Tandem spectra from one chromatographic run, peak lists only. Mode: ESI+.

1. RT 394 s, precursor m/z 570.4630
102.090 ... 0.549; 177.110 ... 0.716; 240.163 ... 0.598; 309.200 ... 0.431; 314.186 ... 0.529; 368.356 ... 1.000; 369.359 ... 0.941; 371.232 ... 0.686; 393.205 ... 0.461; 460.298 ... 0.480

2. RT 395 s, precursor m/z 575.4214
123.047 ... 0.576; 244.137 ... 0.670; 262.152 ... 0.600; 359.767 ... 0.588; 393.182 ... 0.565; 393.218 ... 0.823; 451.041 ... 0.576; 480.202 ... 0.658; 500.051 ... 0.576; 573.390 ... 1.000

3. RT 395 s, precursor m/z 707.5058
152.151 ... 0.512; 248.143 ... 0.524; 301.141 ... 0.524; 304.994 ... 0.581; 307.170 ... 0.570; 317.125 ... 0.558; 324.163 ... 0.535; 361.176 ... 0.593; 495.271 ... 1.000; 607.368 ... 0.803

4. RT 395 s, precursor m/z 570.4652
133.090 ... 0.722; 142.081 ... 0.733; 202.105 ... 0.544; 267.066 ... 0.622; 285.127 ... 0.589; 310.205 ... 0.589; 311.295 ... 1.000; 317.298 ... 0.533; 320.073 ... 0.656; 354.351 ... 0.667

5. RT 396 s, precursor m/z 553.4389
119.958 ... 0.796; 159.118 ... 1.000; 208.067 ... 0.796; 215.076 ... 0.871; 215.155 ... 0.833; 233.079 ... 0.944; 248.867 ... 0.944; 248.915 ... 0.907; 252.131 ... 0.778; 266.140 ... 0.796

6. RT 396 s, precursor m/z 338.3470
105.071 ... 0.318; 120.078 ... 0.295; 133.065 ... 0.465; 137.131 ... 0.326; 148.086 ... 0.357; 173.100 ... 0.302; 175.119 ... 0.326; 184.083 ... 0.357; 189.130 ... 1.000; 245.030 ... 0.372

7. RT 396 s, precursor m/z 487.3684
107.031 ... 0.750; 119.083 ... 0.834; 174.010 ... 0.767; 245.943 ... 1.000; 285.154 ... 0.800; 305.162 ... 0.733; 335.028 ... 0.850; 384.855 ... 0.817; 385.195 ... 0.733; 419.166 ... 0.834

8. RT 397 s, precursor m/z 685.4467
288.149 ... 0.784; 342.777 ... 0.863; 376.321 ... 0.883; 410.258 ... 0.863; 440.176 ... 0.823; 462.285 ... 1.000; 496.137 ... 0.823; 638.341 ... 0.863; 661.886 ... 0.784; 683.046 ... 0.823

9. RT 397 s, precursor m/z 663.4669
327.077 ... 0.151; 383.137 ... 0.490; 439.202 ... 0.531; 440.202 ... 0.194; 495.260 ... 0.544; 496.257 ... 0.176; 551.330 ... 0.322; 552.331 ... 0.353; 607.398 ... 0.153; 663.465 ... 1.000

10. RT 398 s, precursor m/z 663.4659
327.077 ... 0.335; 328.088 ... 0.185; 383.137 ... 0.400; 439.204 ... 0.506; 440.214 ... 0.333; 495.262 ... 1.000; 496.264 ... 0.215; 551.325 ... 0.705; 552.328 ... 0.139; 663.463 ... 0.423

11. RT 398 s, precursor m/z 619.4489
267.199 ... 0.865; 306.076 ... 0.712; 336.943 ... 0.712; 401.780 ... 0.789; 469.244 ... 0.731; 471.099 ... 1.000; 554.167 ... 0.712; 603.265 ... 0.827; 606.995 ... 0.846; 617.470 ... 0.712

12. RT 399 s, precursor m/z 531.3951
132.091 ... 0.260; 163.147 ... 0.266; 182.101 ... 0.272; 193.905 ... 0.291; 223.038 ... 0.342; 268.222 ... 0.279; 331.163 ... 0.329; 447.227 ... 0.272; 475.195 ... 0.285; 531.389 ... 1.000

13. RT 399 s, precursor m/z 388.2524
107.073 ... 0.368; 121.102 ... 0.730; 134.101 ... 0.386; 148.114 ... 1.000; 149.099 ... 0.564; 161.092 ... 0.356; 176.105 ... 0.595; 195.124 ... 0.479; 271.164 ... 0.331; 276.120 ... 0.546

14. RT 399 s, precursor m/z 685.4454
144.069 ... 0.902; 173.076 ... 0.902; 184.978 ... 0.771; 202.159 ... 0.804; 237.187 ... 0.721; 302.092 ... 0.787; 379.766 ... 0.836; 413.736 ... 0.804; 559.582 ... 0.721; 683.460 ... 1.000

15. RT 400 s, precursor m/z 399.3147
184.208 ... 0.859; 217.106 ... 0.877; 218.925 ... 0.667; 230.162 ... 0.684; 252.090 ... 1.000; 319.038 ... 0.790; 326.148 ... 0.947; 350.250 ... 0.842; 355.311 ... 0.684; 397.459 ... 0.877

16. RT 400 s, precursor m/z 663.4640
327.076 ... 0.274; 383.139 ... 0.533; 439.207 ... 0.578; 440.204 ... 0.227; 495.265 ... 1.000; 496.270 ... 0.256; 551.326 ... 0.452; 552.335 ... 0.225; 553.344 ... 0.193; 608.383 ... 0.191

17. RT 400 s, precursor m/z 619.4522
184.889 ... 0.750; 247.244 ... 0.786; 291.789 ... 0.732; 312.161 ... 0.929; 331.246 ... 0.911; 334.911 ... 1.000; 340.790 ... 0.804; 379.723 ... 0.839; 391.254 ... 0.821; 405.066 ... 0.839

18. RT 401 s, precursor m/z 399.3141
93.906 ... 0.101; 109.100 ... 0.085; 144.167 ... 0.085; 148.079 ... 0.093; 217.097 ... 0.085; 224.142 ... 0.108; 235.137 ... 0.091; 245.956 ... 0.093; 299.162 ... 0.093; 399.310 ... 1.000

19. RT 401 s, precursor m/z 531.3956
107.092 ... 0.894; 128.958 ... 0.979; 129.988 ... 0.851; 165.090 ... 0.872; 367.044 ... 0.936; 419.823 ... 0.915; 441.304 ... 0.894; 448.672 ... 1.000; 489.211 ... 0.979; 513.713 ... 0.894

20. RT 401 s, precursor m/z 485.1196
97.070 ... 0.820; 158.080 ... 0.940; 215.149 ... 0.840; 247.886 ... 0.800; 298.347 ... 1.000; 300.230 ... 0.780; 338.289 ... 0.780; 341.238 ... 0.860; 452.060 ... 0.760; 483.430 ... 0.880

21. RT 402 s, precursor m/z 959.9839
207.239 ... 0.365; 295.226 ... 0.358; 297.222 ... 0.343; 305.216 ... 0.321; 319.063 ... 0.350; 403.877 ... 0.401; 634.440 ... 0.328; 685.432 ... 1.000; 686.434 ... 0.913; 841.932 ... 0.336

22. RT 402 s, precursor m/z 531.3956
119.092 ... 1.000; 128.048 ... 0.666; 132.084 ... 0.652; 153.002 ... 0.727; 185.073 ... 0.652; 190.091 ... 0.652; 224.109 ... 0.742; 313.199 ... 0.712; 344.855 ... 0.666; 477.824 ... 0.742

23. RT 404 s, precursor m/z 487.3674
106.066 ... 0.706; 130.995 ... 0.809; 136.129 ... 0.912; 141.998 ... 0.720; 149.137 ... 0.720; 161.138 ... 0.912; 198.934 ... 0.750; 200.236 ... 1.000; 275.075 ... 0.765; 342.932 ... 0.676

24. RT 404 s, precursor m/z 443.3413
119.085 ... 0.854; 128.046 ... 0.875; 157.081 ... 0.938; 191.138 ... 0.917; 248.058 ... 0.875; 287.198 ... 0.917; 332.897 ... 0.938; 352.686 ... 1.000; 401.282 ... 0.938; 408.410 ... 0.896

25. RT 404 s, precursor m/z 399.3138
109.065 ... 0.754; 113.968 ... 0.623; 132.068 ... 0.656; 132.102 ... 0.803; 137.059 ... 0.672; 157.056 ... 0.754; 166.051 ... 0.656; 196.104 ... 0.656; 202.119 ... 1.000; 229.097 ... 0.902

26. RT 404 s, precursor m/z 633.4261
156.809 ... 0.259; 158.970 ... 0.264; 278.057 ... 0.242; 294.174 ... 0.298; 301.307 ... 0.281; 345.258 ... 0.247; 373.232 ... 0.275; 390.758 ... 0.259; 448.264 ... 0.247; 633.422 ... 1.000

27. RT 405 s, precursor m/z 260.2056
174.128 ... 0.067; 203.130 ... 0.067; 214.120 ... 0.099; 228.141 ... 0.076; 229.147 ... 0.124; 230.157 ... 0.281; 235.120 ... 0.068; 244.170 ... 1.000; 245.177 ... 0.518; 246.182 ... 0.056

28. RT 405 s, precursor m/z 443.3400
95.109 ... 0.528; 130.074 ... 0.361; 163.142 ... 0.509; 222.014 ... 0.380; 234.055 ... 0.408; 269.884 ... 0.426; 274.092 ... 0.509; 352.679 ... 0.695; 353.184 ... 0.398; 353.684 ... 1.000

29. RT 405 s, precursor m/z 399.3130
119.085 ... 0.800; 156.889 ... 0.673; 158.095 ... 0.746; 171.076 ... 0.800; 202.099 ... 1.000; 226.137 ... 0.655; 231.075 ... 0.764; 261.228 ... 0.873; 276.102 ... 0.709; 286.177 ... 0.764

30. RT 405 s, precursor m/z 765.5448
102.126 ... 0.591; 184.884 ... 0.647; 251.187 ... 0.591; 353.195 ... 0.511; 354.839 ... 0.488; 374.299 ... 1.000; 463.134 ... 0.591; 539.378 ... 0.511; 588.424 ... 0.534; 707.062 ... 0.488

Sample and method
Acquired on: maXis
This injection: run type: standard; dose: 10 µM; extract: methanol
Dataset: NIH Pharmacologically Active Library
